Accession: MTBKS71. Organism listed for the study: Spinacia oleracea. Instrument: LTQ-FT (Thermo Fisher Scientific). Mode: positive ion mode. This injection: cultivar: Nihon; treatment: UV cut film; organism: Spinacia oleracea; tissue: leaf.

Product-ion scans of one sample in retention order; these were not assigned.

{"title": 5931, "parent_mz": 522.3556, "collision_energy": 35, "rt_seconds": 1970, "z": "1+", "peakList": [[184.174, 35], [345.256, 3], [346.141, 3], [504.308, 100]]}

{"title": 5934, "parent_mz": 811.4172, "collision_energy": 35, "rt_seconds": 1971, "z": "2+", "peakList": [[308.278, 3], [665.980, 22], [666.956, 3], [671.392, 3], [680.041, 69], [680.854, 13], [722.234, 9], [722.840, 9], [723.585, 5], [727.699, 8], [728.603, 3], [736.537, 100], [737.394, 21], [780.265, 3], [788.016, 15], [788.930, 5], [793.008, 9], [793.821, 5], [994.380, 6], [995.380, 2], [1065.404, 8], [1066.420, 7], [1164.447, 21], [1165.488, 16], [1166.480, 4], [1221.570, 10], [1222.521, 9], [1223.464, 3]]}

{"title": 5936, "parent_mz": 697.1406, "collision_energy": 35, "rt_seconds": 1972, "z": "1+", "peakList": [[260.073, 9], [299.103, 2], [330.041, 13], [335.027, 3], [345.086, 100], [353.021, 13]]}

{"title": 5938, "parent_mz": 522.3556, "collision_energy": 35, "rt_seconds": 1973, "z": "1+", "peakList": [[184.075, 38], [346.062, 4], [504.308, 100]]}

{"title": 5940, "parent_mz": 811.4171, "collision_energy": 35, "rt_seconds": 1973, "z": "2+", "peakList": [[308.136, 6], [421.279, 3], [456.141, 3], [555.280, 3], [657.578, 4], [666.049, 34], [666.893, 8], [671.095, 4], [671.875, 2], [680.028, 100], [680.968, 16], [714.321, 3], [722.574, 23], [723.438, 5], [727.567, 9], [728.417, 3], [736.254, 85], [737.000, 88], [737.843, 4], [780.231, 4], [788.048, 21], [789.010, 7], [793.172, 9], [793.927, 5], [994.387, 7], [995.442, 5], [1037.501, 3], [1065.414, 10], [1066.412, 10], [1067.431, 3], [1164.452, 32], [1165.447, 20], [1166.488, 6], [1221.469, 15], [1222.500, 14], [1223.551, 5]]}

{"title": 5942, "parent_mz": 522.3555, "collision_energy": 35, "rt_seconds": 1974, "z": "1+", "peakList": [[184.097, 37], [346.120, 4], [504.445, 100]]}

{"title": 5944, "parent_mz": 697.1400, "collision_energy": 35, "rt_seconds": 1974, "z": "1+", "peakList": [[260.165, 8], [330.104, 16], [345.045, 100], [353.057, 11]]}

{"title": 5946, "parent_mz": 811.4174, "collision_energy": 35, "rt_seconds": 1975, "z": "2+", "peakList": [[308.227, 4], [421.158, 2], [456.306, 3], [538.276, 3], [657.279, 2], [666.052, 24], [666.972, 6], [671.214, 3], [680.020, 67], [681.000, 12], [722.592, 18], [723.486, 6], [727.643, 6], [728.358, 2], [736.527, 100], [737.430, 20], [787.721, 8], [788.464, 13], [793.202, 5], [794.135, 5], [994.378, 5], [995.443, 3], [1065.425, 10], [1066.443, 6], [1164.458, 19], [1165.427, 15], [1166.419, 5], [1221.453, 11], [1222.537, 9], [1223.581, 3]]}

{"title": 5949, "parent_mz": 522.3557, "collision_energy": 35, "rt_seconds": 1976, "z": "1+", "peakList": [[184.147, 36], [345.353, 2], [346.166, 3], [347.219, 3], [504.336, 100]]}

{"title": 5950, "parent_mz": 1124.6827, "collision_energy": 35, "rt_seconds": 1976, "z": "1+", "peakList": [[863.385, 4], [864.446, 3], [898.484, 2], [949.583, 2], [994.546, 8], [995.574, 8], [1037.583, 4], [1038.573, 6], [1065.535, 78], [1066.548, 100], [1067.608, 5], [1095.575, 3], [1096.581, 3], [1105.603, 18], [1106.582, 26]]}

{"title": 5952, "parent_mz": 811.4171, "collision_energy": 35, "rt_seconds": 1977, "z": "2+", "peakList": [[308.245, 4], [439.248, 2], [456.192, 2], [538.217, 2], [666.067, 26], [666.897, 4], [680.016, 67], [680.935, 17], [722.325, 11], [722.972, 14], [727.633, 6], [728.453, 3], [736.503, 100], [737.435, 22], [780.396, 3], [787.744, 7], [788.461, 15], [793.069, 9], [794.027, 6], [994.467, 5], [995.428, 3], [1065.358, 10], [1066.353, 6], [1067.437, 2], [1164.433, 20], [1165.455, 17], [1166.465, 4], [1221.499, 11], [1222.494, 9], [1223.524, 4]]}

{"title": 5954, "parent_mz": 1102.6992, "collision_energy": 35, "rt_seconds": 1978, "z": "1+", "peakList": [[339.051, 12], [340.181, 3], [357.214, 4], [485.256, 23], [486.243, 24], [487.323, 8], [504.171, 8], [505.181, 4], [514.419, 4], [599.376, 3], [607.142, 14], [608.249, 12], [632.469, 4], [633.356, 5], [638.196, 3], [647.275, 23], [648.215, 25], [665.277, 78], [666.315, 100], [713.630, 3], [746.463, 4], [834.209, 3], [835.273, 3], [874.331, 3], [875.325, 3], [891.657, 4], [892.417, 9], [893.209, 9], [970.517, 3], [971.385, 6], [989.467, 6], [1043.527, 2], [1044.323, 32], [1074.492, 3], [1083.624, 12], [1084.468, 45]]}

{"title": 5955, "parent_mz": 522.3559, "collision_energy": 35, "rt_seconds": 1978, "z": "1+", "peakList": [[184.102, 35], [346.236, 3], [504.433, 100]]}

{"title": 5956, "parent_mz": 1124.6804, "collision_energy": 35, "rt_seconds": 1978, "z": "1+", "peakList": [[863.482, 3], [864.385, 3], [899.618, 2], [949.530, 2], [994.561, 4], [995.539, 9], [1037.658, 3], [1038.541, 6], [1065.582, 42], [1066.563, 100], [1067.607, 6], [1096.573, 4], [1105.570, 9], [1106.581, 26]]}

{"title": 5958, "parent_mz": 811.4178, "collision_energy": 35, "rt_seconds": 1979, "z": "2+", "peakList": [[308.242, 4], [439.144, 2], [456.231, 3], [666.040, 27], [667.010, 5], [671.075, 2], [680.060, 79], [680.926, 11], [722.620, 24], [723.448, 5], [727.567, 7], [736.546, 100], [737.390, 26], [787.810, 10], [788.497, 15], [793.166, 9], [793.955, 4], [994.399, 4], [995.466, 3], [1065.453, 11], [1066.464, 6], [1164.419, 21], [1165.408, 18], [1166.518, 4], [1221.449, 11], [1222.469, 11], [1223.609, 2], [1358.557, 2]]}

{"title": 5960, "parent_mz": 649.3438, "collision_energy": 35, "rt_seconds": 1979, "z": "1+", "peakList": [[239.083, 38], [329.338, 81], [370.959, 31], [416.230, 35], [437.258, 33], [459.452, 45], [479.384, 31], [502.442, 96], [524.319, 23], [533.023, 40], [557.260, 21], [574.434, 14], [589.538, 43], [593.437, 81], [631.729, 100]]}

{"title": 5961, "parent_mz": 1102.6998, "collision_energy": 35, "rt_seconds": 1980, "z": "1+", "peakList": [[339.099, 11], [340.147, 4], [357.311, 3], [372.220, 3], [391.262, 4], [485.239, 24], [486.226, 21], [487.225, 6], [504.250, 7], [505.212, 4], [515.167, 3], [536.247, 4], [537.130, 4], [607.290, 10], [608.261, 9], [632.316, 5], [633.359, 3], [647.247, 35], [648.312, 26], [665.259, 99], [666.253, 100], [745.256, 4], [746.409, 4], [834.359, 3], [860.139, 3], [874.385, 3], [891.413, 5], [892.446, 10], [893.436, 7], [971.513, 8], [988.578, 3], [989.559, 4], [1043.301, 8], [1044.320, 18], [1083.731, 16], [1084.611, 43]]}

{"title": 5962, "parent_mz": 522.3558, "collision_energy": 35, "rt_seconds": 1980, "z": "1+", "peakList": [[184.149, 39], [346.099, 4], [504.260, 100]]}

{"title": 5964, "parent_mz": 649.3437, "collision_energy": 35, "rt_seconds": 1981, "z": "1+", "peakList": [[198.199, 17], [210.032, 10], [218.165, 17], [423.318, 8], [437.338, 22], [613.359, 22], [631.123, 100]]}

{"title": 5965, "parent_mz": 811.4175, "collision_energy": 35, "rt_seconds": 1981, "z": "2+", "peakList": [[308.238, 2], [609.375, 2], [666.125, 22], [666.849, 4], [670.986, 2], [680.066, 64], [680.922, 15], [722.676, 22], [723.587, 3], [727.691, 6], [728.609, 3], [736.527, 100], [737.389, 26], [788.129, 20], [793.179, 5], [794.032, 3], [994.432, 4], [995.456, 3], [1065.344, 8], [1066.404, 6], [1164.457, 18], [1165.463, 16], [1166.375, 4], [1221.477, 9], [1222.506, 8], [1223.455, 3]]}

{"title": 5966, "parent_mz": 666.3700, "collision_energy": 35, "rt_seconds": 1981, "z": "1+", "peakList": [[210.170, 33], [211.029, 9], [215.231, 19], [233.135, 90], [307.328, 7], [311.269, 6], [325.148, 85], [326.215, 19], [337.081, 8], [349.288, 13], [361.205, 9], [439.401, 20], [469.346, 96], [482.785, 5], [485.326, 6], [486.884, 86], [511.299, 8], [524.675, 20], [567.471, 10], [579.172, 6], [608.279, 28], [631.130, 100], [635.559, 14], [638.276, 32], [648.261, 52], [649.224, 18]]}

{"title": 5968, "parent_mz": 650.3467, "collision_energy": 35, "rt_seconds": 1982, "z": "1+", "peakList": [[184.111, 16], [232.803, 40], [260.081, 88], [336.218, 30], [345.218, 22], [351.353, 22], [392.440, 62], [396.884, 78], [518.462, 100], [546.062, 24], [611.004, 24], [623.168, 46], [625.438, 60], [626.477, 68]]}

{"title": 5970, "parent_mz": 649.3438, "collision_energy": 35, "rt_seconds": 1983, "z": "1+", "peakList": [[318.814, 34], [359.322, 34], [405.125, 68], [419.472, 72], [571.416, 38], [589.465, 30], [595.419, 28], [621.788, 48], [631.497, 100]]}

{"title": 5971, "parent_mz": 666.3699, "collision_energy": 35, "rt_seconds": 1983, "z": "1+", "peakList": [[211.121, 15], [214.132, 14], [227.208, 10], [256.162, 14], [307.226, 35], [311.211, 9], [325.181, 39], [338.995, 21], [357.275, 6], [377.298, 7], [456.541, 16], [469.207, 100], [486.973, 65], [504.233, 8], [505.165, 55], [593.305, 13], [621.363, 10], [622.229, 28], [631.260, 67], [638.151, 9], [639.243, 7], [648.189, 54]]}

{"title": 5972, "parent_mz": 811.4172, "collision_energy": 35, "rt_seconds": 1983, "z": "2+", "peakList": [[308.267, 5], [421.186, 3], [439.273, 3], [456.162, 2], [538.206, 3], [657.217, 2], [658.011, 3], [665.729, 16], [666.484, 26], [671.140, 4], [680.049, 100], [680.996, 17], [713.968, 3], [722.385, 14], [723.087, 17], [727.599, 11], [728.566, 4], [736.235, 69], [736.989, 95], [780.280, 3], [787.794, 14], [788.431, 14], [793.041, 9], [793.963, 6], [994.379, 7], [995.345, 5], [1065.363, 12], [1066.471, 8], [1164.434, 30], [1165.459, 21], [1166.448, 6], [1221.527, 15], [1222.532, 11], [1223.531, 4]]}

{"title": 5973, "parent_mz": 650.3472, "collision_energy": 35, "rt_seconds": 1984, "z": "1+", "peakList": [[225.031, 54], [295.267, 51], [345.232, 85], [350.275, 76], [376.862, 54], [446.280, 31], [578.198, 24], [631.465, 22], [632.343, 100]]}

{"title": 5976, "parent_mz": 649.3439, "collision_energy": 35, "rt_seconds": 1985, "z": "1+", "peakList": [[189.082, 19], [283.298, 21], [301.228, 19], [309.060, 61], [345.179, 24], [357.254, 41], [375.182, 16], [408.421, 23], [437.330, 100], [468.946, 24], [485.386, 19], [525.472, 32], [568.658, 67], [613.047, 27]]}

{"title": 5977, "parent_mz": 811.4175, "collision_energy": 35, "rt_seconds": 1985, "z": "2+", "peakList": [[308.100, 3], [439.175, 2], [658.024, 3], [666.043, 25], [667.086, 3], [671.419, 2], [680.025, 66], [680.941, 13], [722.617, 19], [723.505, 3], [727.647, 5], [728.549, 3], [736.582, 100], [737.398, 21], [780.019, 2], [788.093, 16], [789.038, 2], [792.738, 4], [793.549, 8], [994.378, 5], [995.335, 3], [1065.385, 7], [1066.426, 5], [1136.612, 2], [1164.411, 19], [1165.448, 18], [1166.559, 4], [1221.468, 9], [1222.455, 9], [1223.494, 3], [1358.600, 2]]}

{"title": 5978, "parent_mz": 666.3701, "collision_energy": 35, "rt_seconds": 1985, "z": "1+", "peakList": [[190.079, 10], [217.037, 9], [226.255, 27], [233.180, 7], [255.000, 7], [258.322, 7], [301.265, 16], [311.369, 22], [313.112, 6], [325.301, 41], [330.294, 9], [339.141, 46], [340.351, 17], [345.161, 59], [347.384, 7], [409.250, 17], [436.059, 14], [469.274, 75], [485.741, 10], [487.195, 51], [497.377, 6], [503.948, 39], [514.578, 14], [544.222, 21], [566.666, 8], [568.371, 17], [580.423, 6], [585.558, 7], [588.019, 7], [609.134, 8], [619.961, 13], [631.020, 44], [637.837, 11], [646.297, 20], [648.066, 100], [650.814, 18]]}

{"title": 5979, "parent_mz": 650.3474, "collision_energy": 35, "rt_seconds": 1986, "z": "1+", "peakList": [[285.075, 17], [295.912, 20], [352.023, 32], [438.210, 11], [464.396, 21], [524.590, 20], [538.335, 23], [560.406, 24], [576.580, 23], [617.875, 14], [621.629, 85], [632.371, 100], [638.634, 52]]}

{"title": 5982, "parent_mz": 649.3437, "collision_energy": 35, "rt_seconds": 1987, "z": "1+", "peakList": [[345.199, 33], [359.135, 22], [402.208, 57], [408.377, 24], [446.230, 25], [480.113, 20], [500.564, 55], [539.299, 29], [545.242, 40], [558.078, 24], [617.135, 32], [631.007, 100]]}

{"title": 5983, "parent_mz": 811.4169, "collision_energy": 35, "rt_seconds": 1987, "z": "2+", "peakList": [[308.316, 3], [538.250, 3], [665.761, 13], [666.499, 16], [671.558, 3], [680.055, 73], [680.995, 12], [722.634, 22], [723.444, 5], [727.734, 8], [736.581, 100], [737.488, 18], [787.805, 8], [788.478, 11], [792.676, 2], [793.559, 11], [994.364, 4], [995.411, 3], [1065.407, 9], [1066.427, 8], [1067.444, 2], [1164.461, 20], [1165.489, 15], [1166.487, 5], [1221.438, 10], [1222.532, 7], [1223.545, 3], [1358.576, 2]]}

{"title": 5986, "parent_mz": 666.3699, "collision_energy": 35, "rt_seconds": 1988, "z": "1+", "peakList": [[210.209, 41], [211.050, 6], [215.166, 4], [231.100, 13], [233.256, 5], [307.306, 37], [323.084, 6], [325.075, 22], [339.048, 13], [340.382, 41], [345.076, 48], [358.304, 5], [454.113, 5], [467.389, 6], [468.090, 7], [469.143, 56], [486.982, 15], [504.115, 14], [505.219, 8], [532.965, 6], [535.977, 10], [542.929, 6], [545.334, 8], [563.191, 8], [568.369, 23], [599.464, 17], [608.251, 13], [629.773, 20], [631.376, 100], [638.539, 11], [639.382, 6], [648.436, 45], [649.542, 8]]}

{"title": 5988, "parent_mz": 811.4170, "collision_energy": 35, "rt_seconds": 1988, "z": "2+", "peakList": [[308.226, 3], [456.281, 2], [666.038, 21], [666.886, 4], [671.484, 2], [679.768, 40], [680.482, 38], [681.507, 4], [722.652, 19], [723.470, 4], [727.697, 6], [728.548, 3], [736.577, 100], [737.444, 14], [787.768, 9], [788.484, 10], [793.107, 7], [793.881, 3], [994.390, 5], [995.519, 3], [1065.389, 8], [1066.479, 6], [1164.450, 20], [1165.498, 12], [1166.430, 4], [1221.453, 10], [1222.468, 8], [1223.539, 2]]}

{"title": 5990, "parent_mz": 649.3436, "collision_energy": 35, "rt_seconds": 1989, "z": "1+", "peakList": [[393.191, 10], [431.223, 45], [438.464, 43], [484.558, 22], [511.734, 11], [525.892, 48], [545.704, 17], [557.273, 11], [567.193, 32], [574.005, 16], [581.481, 69], [605.159, 26], [605.808, 10], [631.470, 100]]}

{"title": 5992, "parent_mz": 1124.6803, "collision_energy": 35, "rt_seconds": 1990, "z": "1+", "peakList": [[863.578, 2], [864.497, 3], [949.532, 2], [994.459, 4], [995.484, 8], [1037.608, 3], [1038.572, 6], [1062.688, 2], [1065.529, 44], [1066.544, 100], [1067.614, 5], [1096.562, 4], [1105.538, 10], [1106.554, 25]]}

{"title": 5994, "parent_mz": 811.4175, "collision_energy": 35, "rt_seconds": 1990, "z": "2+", "peakList": [[308.178, 3], [456.222, 3], [666.141, 26], [666.853, 4], [671.341, 3], [680.101, 71], [680.960, 12], [713.899, 2], [722.625, 18], [723.390, 7], [727.549, 4], [728.456, 4], [736.580, 100], [737.386, 24], [788.155, 16], [788.871, 3], [793.106, 7], [794.015, 4], [994.323, 5], [995.465, 3], [1065.396, 10], [1066.404, 6], [1067.504, 2], [1164.500, 20], [1165.471, 16], [1166.507, 5], [1221.390, 12], [1222.388, 9], [1223.518, 3]]}

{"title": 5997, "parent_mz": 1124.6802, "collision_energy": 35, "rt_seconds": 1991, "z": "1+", "peakList": [[863.453, 2], [864.507, 4], [949.547, 3], [994.633, 4], [995.571, 9], [1037.580, 2], [1038.588, 7], [1065.667, 55], [1066.544, 100], [1067.577, 6], [1096.535, 3], [1105.585, 9], [1106.558, 30]]}

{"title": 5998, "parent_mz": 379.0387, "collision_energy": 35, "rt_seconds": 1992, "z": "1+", "peakList": [[310.011, 71], [310.970, 100]]}

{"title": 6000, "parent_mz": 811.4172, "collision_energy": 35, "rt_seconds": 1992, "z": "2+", "peakList": [[308.239, 3], [439.269, 2], [665.794, 9], [666.479, 16], [679.989, 64], [680.953, 10], [722.652, 19], [727.256, 3], [728.083, 5], [736.553, 100], [737.430, 16], [787.841, 8], [788.530, 10], [793.379, 6], [994.331, 5], [995.294, 2], [1065.382, 8], [1066.375, 5], [1164.486, 20], [1165.470, 15], [1166.468, 4], [1221.452, 10], [1222.437, 8], [1223.528, 2]]}
